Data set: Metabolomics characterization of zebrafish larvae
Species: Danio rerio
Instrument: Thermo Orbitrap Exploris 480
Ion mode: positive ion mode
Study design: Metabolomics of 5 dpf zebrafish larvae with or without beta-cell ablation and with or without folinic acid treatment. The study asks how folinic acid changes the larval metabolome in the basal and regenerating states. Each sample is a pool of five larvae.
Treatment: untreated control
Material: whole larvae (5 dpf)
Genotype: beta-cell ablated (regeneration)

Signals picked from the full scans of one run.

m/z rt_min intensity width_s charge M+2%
242.075 6.87 9.3e4 6 - -
180.102 6.87 7.4e4 5 - -
149.080 6.88 5.0e5 5 - -
275.160 6.88 2.5e5 5 - -
219.134 6.88 2.4e5 7 - -
280.090 6.88 2.2e5 5 - -
347.117 6.88 2.2e5 5 1 -
241.082 6.88 1.6e5 5 - -
147.114 6.88 7.8e4 5 - -
133.061 6.89 7.2e5 5 - -
389.203 6.89 3.5e5 5 1 -
288.112 6.89 2.0e5 5 - -
158.012 6.89 1.6e5 51 - -
317.230 6.89 1.3e5 18 - -
413.142 6.89 1.2e5 5 - -
374.229 6.89 1.0e5 12 - -
277.097 6.89 9.7e4 5 - -
172.097 6.89 9.0e4 6 - -
189.123 6.90 4.9e5 8 1 -
82.052 6.90 2.2e5 7 - -
186.112 6.90 1.5e5 4 - -
130.086 6.90 1.2e5 10 - -
327.072 6.90 1.0e5 4 - -
158.117 6.90 9.8e4 12 - -
306.081 6.91 5.1e5 4 1 -
311.098 6.91 4.1e5 4 - -
203.139 6.91 4.1e5 13 1 -
475.276 6.91 2.4e5 4 1 -
224.092 6.91 1.6e5 6 - -
322.055 6.91 1.5e5 4 - -
199.144 6.91 1.2e5 5 - -
371.084 6.91 1.1e5 15 - -
894.480 6.91 8.8e4 3 - -
228.129 6.91 8.7e4 5 - -
335.132 6.92 6.8e5 6 - -
177.078 6.92 6.6e5 6 - -
110.071 6.92 3.0e5 3 - -
167.069 6.92 1.5e5 6 - -
204.028 6.92 1.5e5 5 - -
307.177 6.92 1.1e5 4 - -
334.128 6.92 1.1e5 7 - -
176.074 6.92 8.8e4 6 - -
221.092 6.92 7.5e4 4 - -
119.082 6.93 3.4e5 4 - -
385.183 6.93 1.8e5 6 - -
175.071 6.93 1.3e5 4 - -
357.113 6.93 1.0e5 3 - -
353.120 6.93 8.5e4 3 - -
431.250 6.95 4.8e5 6 1 -
74.096 6.95 2.1e5 12 - -
242.051 6.95 1.8e5 6 - -
224.125 6.95 1.1e5 3 - -
367.129 6.95 9.5e4 4 - -
326.208 6.95 9.5e4 7 - -
120.066 6.95 7.2e4 5 - -
256.141 6.96 3.6e5 3 - -
417.151 6.96 2.1e5 6 - -
363.153 6.96 2.0e5 4 - -
158.129 6.96 1.6e5 12 - -
351.152 6.96 1.2e5 5 - -
385.134 6.96 1.1e5 4 - -
461.261 6.96 9.0e4 6 - -
86.060 6.96 8.3e4 6 - -
175.062 6.96 7.2e4 5 - -
417.136 6.97 2.6e5 5 - -
395.168 6.97 1.7e5 4 - -
498.243 6.97 1.5e5 6 - -
200.197 6.97 1.4e5 5 - -
95.061 6.97 1.2e5 6 - -
165.065 6.97 1.0e5 5 - -
140.002 6.98 5.4e5 51 - -
194.067 6.98 3.9e5 6 - -
210.062 6.98 3.8e5 7 - -
183.062 6.98 2.7e5 30 - -
216.080 6.98 2.2e5 5 - -
260.076 6.98 2.2e5 6 - -
222.098 6.98 1.9e5 5 - -
292.044 6.98 1.7e5 8 - -
433.114 6.98 1.5e5 3 - -
204.088 6.98 1.4e5 4 - -
244.093 6.98 1.4e5 5 - -
242.186 6.98 1.1e5 7 - -
575.291 6.98 1.1e5 4 - -
278.065 6.99 5.3e5 5 - -
437.190 6.99 4.6e5 4 - -
280.078 6.99 3.2e5 5 - -
241.106 6.99 2.4e5 5 - -
142.035 6.99 2.2e5 52 - -
148.043 6.99 1.9e5 4 - -
296.056 6.99 1.8e5 5 - -
574.288 6.99 1.6e5 9 - -
184.045 6.99 1.1e5 6 - -
378.136 6.99 9.5e4 6 - -
255.085 6.99 9.1e4 5 - -
346.055 6.99 8.0e4 13 - -
196.083 7.00 4.9e5 5 - -
501.193 7.00 2.7e5 3 - -
151.058 7.00 1.7e5 7 - -
208.047 7.01 6.3e5 5 - -
82.053 7.01 3.3e5 9 - -
253.078 7.01 1.2e5 5 - -
156.072 7.02 6.3e5 7 - -
247.058 7.02 5.6e5 5 - -
116.107 7.02 4.8e5 5 - -
166.052 7.02 1.6e5 48 - -
94.045 7.02 1.5e5 11 - -
232.049 7.02 1.2e5 4 - -
102.055 7.02 1.2e5 7 - -
82.537 7.02 1.1e5 10 - -
169.093 7.02 1.1e5 9 - -
403.140 7.02 1.0e5 3 - -
199.039 7.02 8.4e4 31 - -
155.069 7.02 7.5e4 4 - -
233.186 7.04 4.9e5 4 - -
450.133 7.04 1.9e5 5 - -
216.055 7.04 1.8e5 4 - -
287.061 7.04 1.5e5 6 - -
200.077 7.04 1.4e5 4 - -
379.170 7.04 1.4e5 3 - -
424.120 7.04 1.3e5 6 - -
303.039 7.04 1.1e5 5 - -
331.198 7.04 7.2e4 4 - -
273.121 7.05 4.4e5 3 - -
236.163 7.05 4.1e5 4 - -
162.076 7.05 3.0e5 7 - -
153.055 7.05 2.6e5 7 - -
205.071 7.05 1.7e5 4 - -
344.182 7.05 1.4e5 11 - -
199.999 7.05 1.1e5 49 - -
249.181 7.05 1.1e5 3 - -
261.181 7.06 5.6e5 5 - -
149.060 7.06 2.9e5 6 - -
414.140 7.06 1.4e5 4 - -
168.090 7.06 9.1e4 5 - -
316.187 7.06 8.9e4 15 - -
306.049 7.06 8.3e4 7 - -
177.055 7.07 1.1e5 4 - -
295.129 7.08 3.4e5 9 1 -
183.077 7.08 1.6e5 7 - -
296.084 7.10 4.1e5 3 - -
264.072 7.10 2.2e5 5 - -
223.108 7.10 1.3e5 5 - -
360.213 7.10 9.8e4 9 - -
114.091 7.10 9.5e4 18 - -
839.187 7.11 4.7e5 4 - -
361.140 7.11 3.0e5 5 - -
198.106 7.11 2.4e5 5 - -
280.049 7.11 2.3e5 4 - -
305.098 7.11 1.6e5 3 - -
286.107 7.11 1.3e5 5 - -
810.133 7.11 1.3e5 4 - -
512.308 7.11 1.2e5 11 - -
345.043 7.11 1.1e5 4 - -
198.057 7.11 8.9e4 6 - -
198.113 7.11 8.4e4 5 - -
199.039 7.11 8.1e4 6 - -
401.102 7.11 7.7e4 3 - -
119.049 7.12 7.1e5 6 1 -
183.079 7.12 5.1e5 4 - -
192.109 7.12 4.2e5 6 - -
150.112 7.12 2.9e5 4 - -
200.197 7.12 1.1e5 6 - -
202.072 7.12 8.7e4 5 - -
199.144 7.12 8.6e4 8 - -
95.049 7.12 8.2e4 5 - -
158.129 7.12 8.1e4 4 - -
201.095 7.12 7.9e4 5 - -
198.110 7.14 1.5e5 3 - -
107.049 7.14 1.5e5 3 - -
838.184 7.14 1.4e5 4 - -
91.054 7.14 1.4e5 7 - -
79.029 7.14 1.1e5 10 - -
509.144 7.14 8.8e4 5 - -
153.085 7.14 7.2e4 5 - -
807.155 7.15 2.4e5 3 - -
523.049 7.15 1.9e5 5 - -
385.133 7.15 1.6e5 9 - -
193.073 7.15 1.3e5 7 - -
335.092 7.15 1.1e5 9 - -
246.022 7.15 1.1e5 4 - -
300.108 7.15 1.0e5 4 - -
148.004 7.16 4.8e5 5 - -
682.140 7.16 4.4e5 4 - -
174.113 7.16 3.3e5 5 - -
376.052 7.16 2.7e5 3 - -
334.140 7.16 2.3e5 6 - -
773.077 7.16 2.2e5 5 - -
398.034 7.16 1.7e5 6 - -
559.122 7.16 1.3e5 3 - -
230.044 7.16 1.3e5 4 - -
352.103 7.16 1.2e5 8 - -
413.998 7.16 1.0e5 3 - -
95.115 7.16 9.6e4 6 - -
89.107 7.16 7.3e4 4 - -
239.106 7.17 6.7e5 4 - -
795.169 7.17 4.7e5 4 - -
141.066 7.17 3.7e5 11 - -
158.154 7.17 3.4e5 4 - -
167.048 7.17 2.8e5 29 - -
205.120 7.17 2.7e5 5 - -
501.066 7.17 2.5e5 3 - -
564.230 7.17 2.2e5 3 - -
387.036 7.17 2.1e5 3 2 -
127.021 7.17 2.0e5 4 - -
794.166 7.17 1.4e5 4 - -
243.134 7.17 1.4e5 3 - -
332.182 7.17 1.3e5 7 - -
499.144 7.17 1.3e5 3 - -
626.081 7.17 1.2e5 3 - -
562.251 7.17 1.2e5 3 - -
398.020 7.17 1.1e5 3 - -
163.978 7.17 1.1e5 6 - -
277.103 7.17 8.4e4 3 - -
253.118 7.17 8.3e4 5 - -
127.019 7.17 8.0e4 5 - -
249.115 7.18 5.3e5 4 - -
281.113 7.18 3.3e5 5 - -
358.136 7.18 2.9e5 3 - -
260.161 7.18 2.5e5 11 - -
74.096 7.18 2.5e5 41 - -
552.106 7.18 2.3e5 3 - -
122.093 7.18 2.2e5 5 - -
76.088 7.18 1.9e5 6 - -
493.130 7.18 1.7e5 3 - -
302.211 7.18 1.3e5 11 - -
108.011 7.18 1.1e5 4 - -
259.093 7.18 8.0e4 4 - -
786.165 7.18 7.2e4 3 - -
288.075 7.19 5.2e5 7 - -
378.133 7.19 4.3e5 4 1 -
273.145 7.19 2.8e5 5 - -
176.055 7.19 2.7e5 5 - -
555.824 7.19 2.2e5 5 2 -
391.158 7.19 1.9e5 3 - -
233.077 7.19 1.1e5 3 - -
85.029 7.19 1.1e5 5 - -
822.229 7.19 1.1e5 3 - -
288.065 7.19 8.7e4 3 - -
319.100 7.20 3.1e5 4 - -
374.131 7.20 3.0e5 4 - -
206.066 7.20 2.7e5 5 - -
301.089 7.20 2.2e5 3 - -
263.087 7.20 2.0e5 4 - -
384.115 7.20 1.9e5 3 1 -
304.010 7.20 1.3e5 5 - -
377.242 7.20 1.3e5 7 - -
279.157 7.20 1.3e5 8 - -
327.130 7.20 1.2e5 3 - -
478.157 7.20 1.0e5 5 - -
252.073 7.20 1.0e5 3 - -
306.076 7.20 8.5e4 4 - -
99.092 7.20 7.7e4 7 - -
70.065 7.21 4.1e5 2 - -
475.240 7.21 3.3e5 4 1 -
215.018 7.21 2.5e5 5 - -
175.108 7.21 2.4e5 6 - -
233.150 7.21 2.2e5 5 - -
302.121 7.21 1.9e5 3 - -
156.032 7.21 1.6e5 5 - -
346.197 7.21 1.2e5 4 - -
360.126 7.21 1.2e5 3 - -
178.059 7.21 1.2e5 5 - -
304.114 7.21 9.1e4 4 - -
343.160 7.21 8.8e4 3 - -
241.085 7.21 7.4e4 3 - -
74.024 7.21 7.2e4 6 - -
134.056 7.23 6.7e5 5 - -
364.129 7.23 6.4e5 4 - -
347.094 7.23 6.0e5 5 - -
311.124 7.23 5.8e5 4 1 -
458.225 7.23 3.9e5 4 1 -
229.106 7.23 3.6e5 7 - -
378.205 7.23 3.5e5 4 - -
678.342 7.23 3.1e5 4 - -
213.123 7.23 2.7e5 5 - -
788.368 7.23 2.5e5 3 1 -
318.166 7.23 2.2e5 6 - -
116.064 7.23 2.0e5 5 - -
555.277 7.23 1.8e5 5 - -
279.101 7.23 1.7e5 3 - -
197.078 7.23 1.6e5 5 - -
473.224 7.23 1.6e5 4 - -
117.030 7.23 1.5e5 5 - -
802.382 7.23 1.5e5 3 1 -
401.061 7.23 1.4e5 3 - -
530.246 7.23 1.4e5 3 - -
367.128 7.23 1.3e5 3 - -
185.055 7.23 9.6e4 3 - -
346.090 7.23 9.5e4 5 - -
501.230 7.23 9.0e4 3 - -
215.066 7.23 8.8e4 3 - -
457.112 7.23 8.3e4 3 - -
318.123 7.23 8.1e4 4 - -
333.085 7.23 7.5e4 4 - -
548.817 7.23 7.2e4 3 - -
288.142 7.24 6.2e5 4 - -
679.345 7.24 6.2e5 4 - -
305.098 7.24 3.9e5 4 - -
390.187 7.24 3.0e5 4 - -
556.261 7.24 2.5e5 4 - -
703.169 7.24 2.4e5 3 - -
292.125 7.24 2.1e5 4 - -
461.224 7.24 2.0e5 3 - -
372.151 7.24 1.7e5 3 - -
546.277 7.24 1.3e5 5 - -
604.283 7.24 1.1e5 3 - -
677.339 7.24 9.7e4 3 - -
702.166 7.24 9.7e4 3 - -
377.143 7.24 9.0e4 6 - -
429.234 7.24 8.7e4 3 - -
287.138 7.24 8.1e4 4 - -
273.122 7.24 7.2e4 4 - -
310.113 7.25 4.8e5 4 - -
358.197 7.25 3.8e5 5 1 -
304.137 7.25 3.5e5 4 - -
551.245 7.25 3.4e5 3 - -
274.175 7.25 3.3e5 4 - -
190.107 7.25 3.0e5 3 - -
274.092 7.25 2.2e5 4 - -
187.108 7.25 1.9e5 4 - -
725.169 7.25 1.8e5 3 - -
587.267 7.25 1.5e5 4 - -
550.241 7.25 1.4e5 3 - -
292.103 7.25 1.3e5 4 - -
210.062 7.25 1.2e5 4 - -
361.083 7.25 1.2e5 3 - -
146.075 7.25 1.1e5 6 - -
333.116 7.25 1.0e5 3 - -
376.172 7.25 1.0e5 5 - -
213.160 7.25 9.9e4 5 - -
346.111 7.25 9.4e4 4 - -
302.171 7.25 8.6e4 6 - -
420.162 7.25 8.4e4 3 - -
370.052 7.25 8.2e4 3 - -
590.267 7.25 7.3e4 3 - -
557.150 7.25 7.3e4 3 - -
215.103 7.25 7.2e4 3 - -
362.085 7.26 7.2e5 4 - -
214.163 7.26 6.5e5 5 - -
625.116 7.26 4.9e5 3 1 -
383.122 7.26 4.5e5 3 - -
121.081 7.26 4.0e5 6 - -
176.031 7.26 3.0e5 4 - -
213.111 7.26 3.0e5 7 - -
362.193 7.26 2.9e5 4 - -
184.027 7.26 2.9e5 3 - -
414.126 7.26 2.9e5 5 - -
138.055 7.26 2.8e5 6 - -
393.137 7.26 2.7e5 4 - -
394.140 7.26 2.6e5 3 - -
336.135 7.26 2.5e5 4 - -
723.152 7.26 2.3e5 3 - -
630.071 7.26 2.1e5 3 - -
195.100 7.26 1.8e5 4 - -
627.135 7.26 1.8e5 4 - -
398.141 7.26 1.7e5 4 - -
343.198 7.26 1.6e5 5 - -
532.262 7.26 1.6e5 4 - -
375.115 7.26 1.4e5 3 - -
134.118 7.26 1.3e5 5 - -
146.064 7.26 1.1e5 13 - -
170.093 7.26 1.1e5 3 - -
168.065 7.26 9.5e4 3 - -
422.123 7.26 9.4e4 3 - -
419.200 7.26 8.9e4 3 - -
144.066 7.26 8.6e4 3 - -
273.102 7.26 7.6e4 7 - -
645.165 7.26 7.3e4 3 - -
273.172 7.26 7.2e4 3 - -
173.021 7.27 7.2e5 3 - -
98.984 7.27 4.6e5 4 - -
174.015 7.27 4.4e5 3 - -
75.076 7.27 2.0e5 6 - -
117.068 7.27 1.9e5 5 - -
297.108 7.27 1.4e5 5 - -
334.161 7.27 1.0e5 6 - -
191.042 7.27 9.3e4 3 - -
152.057 7.27 7.8e4 8 - -
120.078 7.27 7.7e4 5 - -
471.149 7.27 7.4e4 3 - -
324.059 7.28 7.1e5 3 1 -
379.181 7.28 6.2e5 5 - -
276.144 7.28 4.8e5 4 - -
375.188 7.28 4.7e5 4 - -
265.085 7.28 4.3e5 4 - -
453.235 7.28 3.2e5 4 - -
89.055 7.28 3.0e5 2 - -
335.063 7.28 2.8e5 3 - -
130.086 7.28 2.5e5 5 - -
204.098 7.28 2.4e5 4 - -
227.103 7.28 2.1e5 5 - -
284.080 7.28 1.9e5 5 - -
415.058 7.28 1.8e5 4 - -
432.085 7.28 1.7e5 5 - -
272.161 7.28 1.7e5 7 - -
176.114 7.28 1.6e5 3 - -
378.178 7.28 1.5e5 5 - -
509.076 7.28 1.3e5 3 - -
398.204 7.28 1.3e5 3 - -
325.043 7.28 1.2e5 3 - -
